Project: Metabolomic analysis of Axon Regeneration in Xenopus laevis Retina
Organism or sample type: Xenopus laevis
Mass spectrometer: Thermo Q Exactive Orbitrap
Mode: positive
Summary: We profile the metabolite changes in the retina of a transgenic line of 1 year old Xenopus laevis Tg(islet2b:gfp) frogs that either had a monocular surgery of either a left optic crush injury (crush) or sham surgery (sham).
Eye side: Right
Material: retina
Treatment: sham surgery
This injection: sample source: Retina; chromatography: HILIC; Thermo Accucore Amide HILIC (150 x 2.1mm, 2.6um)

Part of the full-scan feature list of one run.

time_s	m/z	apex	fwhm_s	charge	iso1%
9	86.097	3.0e5	7	-	-
10	87.100	1.0e6	4	-	-
10	167.154	8.4e5	4	1	9
10	113.107	7.5e5	4	-	-
10	102.128	5.4e5	4	1	6
10	282.315	5.3e5	4	1	21
10	300.325	4.9e5	4	1	19
10	103.095	4.7e5	4	-	-
10	95.061	4.6e5	4	-	-
10	118.123	4.5e5	4	1	7
10	100.112	3.8e5	4	-	-
10	144.982	3.1e5	4	-	-
10	132.102	2.9e5	4	-	-
10	116.107	2.1e5	4	-	-
10	597.339	2.1e5	4	1	32
10	111.092	2.0e5	4	-	-
10	105.104	1.9e5	4	-	-
10	89.116	1.7e5	5	-	-
10	587.274	1.6e5	4	1	32
10	81.045	1.6e5	4	-	-
10	101.108	1.6e5	4	-	-
10	641.365	1.5e5	4	-	-
10	94.066	1.5e5	4	-	-
10	160.133	1.4e5	4	-	-
10	119.118	1.4e5	4	-	-
10	675.326	1.4e5	4	1	36
10	453.209	1.4e5	4	1	21
10	147.121	1.3e5	4	-	-
10	146.980	1.3e5	4	-	-
10	123.079	1.2e5	4	-	-
10	108.081	1.2e5	4	-	-
10	106.111	1.1e5	4	-	-
10	129.139	1.1e5	4	-	-
10	106.065	1.1e5	4	-	-
10	97.076	1.0e5	4	-	-
10	150.128	1.0e5	4	-	-
10	685.391	9.9e4	4	1	44
10	130.159	9.8e4	4	-	-
10	342.336	9.5e4	4	-	-
10	102.055	9.2e4	12	-	-
